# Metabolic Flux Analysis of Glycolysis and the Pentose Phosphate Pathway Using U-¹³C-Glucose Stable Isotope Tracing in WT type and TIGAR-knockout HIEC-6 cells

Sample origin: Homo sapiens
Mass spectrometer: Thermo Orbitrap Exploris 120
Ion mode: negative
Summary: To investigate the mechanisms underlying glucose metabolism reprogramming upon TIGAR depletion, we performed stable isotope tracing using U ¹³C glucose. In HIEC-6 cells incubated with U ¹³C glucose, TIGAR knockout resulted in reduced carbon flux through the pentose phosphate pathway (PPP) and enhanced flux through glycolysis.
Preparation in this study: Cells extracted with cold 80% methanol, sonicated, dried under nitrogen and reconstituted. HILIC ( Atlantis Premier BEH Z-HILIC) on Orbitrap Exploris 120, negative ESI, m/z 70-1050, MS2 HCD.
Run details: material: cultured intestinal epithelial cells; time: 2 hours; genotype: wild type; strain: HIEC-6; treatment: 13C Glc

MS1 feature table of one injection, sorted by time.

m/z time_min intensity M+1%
543.0405 5.33 2.9e5 28
103.9494 5.33 2.7e5 -
320.0978 5.33 2.6e5 -
353.0372 5.33 2.4e5 -
140.9811 5.33 2.2e5 -
228.9446 5.33 2.2e5 -
202.9815 5.33 1.9e5 -
373.0076 5.33 1.9e5 -
359.0448 5.33 1.7e6 -
273.0381 5.33 1.1e6 -
528.0799 5.33 7.8e5 21
88.0404 5.33 6.5e5 -
228.9606 5.33 5.1e5 16
225.9813 5.33 4.2e5 -
319.0945 5.33 3.9e5 -
198.9578 5.33 3.5e5 -
372.9959 5.33 3.5e5 -
562.0177 5.33 3.5e5 -
530.0864 5.33 3.4e5 48
218.9423 5.33 3.3e5 -
430.0018 5.33 3.2e5 -
237.0915 5.33 2.7e5 -
200.0564 5.33 2.5e5 -
552.0685 5.33 2.5e5 28
121.9704 5.33 2.4e5 -
221.0771 5.33 2.2e5 -
732.0520 5.33 2.1e5 63
330.0766 5.33 2.1e5 -
113.9263 5.33 1.9e5 -
248.9778 5.33 1.9e5 -
298.1296 5.33 1.9e5 -
754.0334 5.33 1.8e5 -
317.9923 5.34 4.3e5 -
239.0773 5.34 4.2e5 -
89.0244 5.34 3.7e5 -
129.0194 5.34 2.2e5 -
402.1630 5.34 2.2e5 -
719.0972 5.34 2.1e5 -
134.0368 5.34 2.1e5 -
203.0561 5.34 2.1e5 -
85.0295 5.34 2.0e5 -
372.9634 5.34 2.0e5 -
173.0091 5.34 1.3e6 8
111.0088 5.34 1.2e6 7
135.8948 5.34 7.6e5 -
154.9986 5.34 2.2e5 -
307.1147 5.34 2.1e5 -
241.9798 5.34 1.9e5 -
178.8441 5.34 1.9e5 -
301.0654 5.35 7.5e5 16
115.0037 5.35 4.6e5 -
310.0715 5.35 3.8e5 -
112.0517 5.35 2.1e5 -
250.0309 5.35 5.9e5 10
323.0474 5.35 2.7e5 -
125.9653 5.35 2.7e5 -
357.9828 5.35 2.2e5 -
336.0010 5.35 2.0e5 -
88.0404 5.36 1.2e6 9
117.9287 5.36 1.1e6 -
143.9758 5.36 3.0e5 -
345.0292 5.36 2.4e5 -
325.0246 5.36 4.5e5 9
316.8901 5.36 3.4e5 24
426.1618 5.36 2.6e5 17
132.9002 5.36 3.1e5 -
248.9689 5.37 1.3e6 8
88.0404 5.37 1.2e6 8
247.9711 5.37 8.5e5 -
249.9665 5.37 3.6e5 -
236.0152 5.37 3.1e5 10
225.0993 5.37 9.5e5 11
196.9027 5.38 4.6e5 -
238.9128 5.38 3.5e5 -
117.9287 5.38 1.5e6 -
192.9114 5.38 1.1e6 -
114.9341 5.38 6.8e5 -
118.9269 5.38 3.7e5 -
236.9528 5.39 9.6e5 -
196.9043 5.39 3.4e5 -
177.9031 5.39 3.4e5 -
196.9100 5.39 3.2e5 -
99.9257 5.41 3.6e5 -
176.8953 5.41 8.5e5 -
223.0200 5.41 2.6e5 -
114.9342 5.42 6.4e5 -
118.9269 5.42 3.5e5 -
201.0255 5.43 1.4e6 -
345.1415 5.43 6.4e5 15
305.0231 5.43 3.7e5 10
265.0830 5.43 2.3e5 -
168.9894 5.44 6.4e5 -
117.9287 5.45 1.4e6 -
118.9269 5.45 3.8e5 -
481.9828 5.46 3.5e5 -
480.9850 5.46 2.3e5 -
236.9713 5.47 1.2e6 -
114.9341 5.47 6.5e5 -
188.0565 5.47 5.2e5 9
387.0262 5.47 2.7e5 11
96.9696 5.47 2.2e5 -
174.0407 5.47 3.2e5 -
399.9796 5.48 2.3e5 -
211.9292 5.48 1.9e5 -
323.1460 5.48 2.0e5 -
117.9287 5.49 1.4e6 -
236.9528 5.49 8.2e5 -
176.8953 5.49 7.5e5 -
101.0608 5.49 1.9e5 -
168.9894 5.50 6.2e5 -
317.9768 5.50 2.1e5 -
272.8832 5.50 1.3e6 -
130.0510 5.50 4.0e5 -
114.0197 5.50 3.9e5 -
117.9287 5.50 1.3e6 -
88.0404 5.50 5.1e5 -
273.8831 5.50 2.7e5 -
120.0316 5.50 1.9e5 -
99.0087 5.52 5.6e5 -
78.9590 5.52 3.0e5 -
96.9696 5.53 2.5e5 -
221.0043 5.53 2.4e5 -
99.0088 5.53 9.6e5 5
114.9341 5.54 5.9e5 -
198.9340 5.54 3.1e5 -
217.9447 5.54 2.2e5 18
174.0165 5.54 2.5e5 -
78.9590 5.55 7.1e5 -
732.0415 5.55 4.4e5 25
199.8509 5.55 2.7e5 -
480.1836 5.55 2.4e5 22
96.9696 5.55 1.7e6 -
180.8999 5.55 9.6e5 -
135.8948 5.55 8.5e5 -
137.8919 5.55 3.4e5 -
179.8921 5.56 1.7e6 -
214.8593 5.56 1.2e6 -
302.5335 5.56 1.2e6 21
650.0381 5.56 9.4e5 20
634.0763 5.56 7.6e5 18
710.0605 5.56 5.7e5 23
294.8311 5.56 5.7e5 31
273.9417 5.56 5.5e5 -
639.0472 5.56 5.3e5 17
628.5578 5.56 3.8e5 -
563.0687 5.56 3.0e5 30
743.9974 5.56 2.4e5 -
748.0154 5.56 2.3e5 25
634.0344 5.56 2.2e5 -
270.9316 5.56 2.1e5 -
705.9996 5.56 1.8e6 34
349.9033 5.56 1.5e6 19
193.9033 5.56 1.4e6 -
611.0910 5.56 1.3e6 -
268.9160 5.56 1.0e6 -
269.9316 5.56 9.5e5 -
172.0008 5.56 9.2e5 -
197.8950 5.56 6.4e5 14
199.8510 5.56 5.6e5 -
111.0200 5.56 5.0e5 -
270.9228 5.56 4.9e5 -
494.0470 5.56 4.8e5 17
197.9027 5.56 4.6e5 -
222.9016 5.56 4.3e5 -
345.0089 5.56 4.2e5 -
662.9921 5.56 4.2e5 43
253.9155 5.56 4.1e5 -
661.9940 5.56 3.9e5 -
617.1112 5.56 3.8e5 -
114.9493 5.56 3.8e5 -
235.9049 5.56 3.4e5 -
634.5338 5.56 3.4e5 79
631.0662 5.56 3.2e5 38
159.9393 5.56 3.0e5 -
712.0197 5.56 2.9e5 -
181.9001 5.56 2.8e5 -
644.0306 5.56 2.7e5 -
656.5156 5.56 2.5e5 58
726.0340 5.56 2.4e5 21
636.0829 5.56 2.3e5 -
194.9002 5.56 2.1e5 -
305.5436 5.56 2.0e5 -
645.0243 5.56 1.8e5 119
78.9590 5.57 1.0e6 -
178.8842 5.57 8.6e5 -
203.0866 5.57 5.7e5 -
399.9737 5.57 5.0e5 -
744.9955 5.57 3.4e5 40
164.9050 5.57 2.2e5 -
191.0197 5.57 2.2e5 -
132.9002 5.57 3.8e5 -
801.0645 5.57 3.3e5 20
823.0468 5.57 2.8e5 -
639.5485 5.57 2.1e5 -
300.0490 5.59 7.5e5 7
273.8831 5.59 3.5e5 15
190.9860 5.59 2.1e5 -
272.8832 5.59 1.7e6 -
117.9287 5.59 1.3e6 -
236.9528 5.59 8.8e5 4
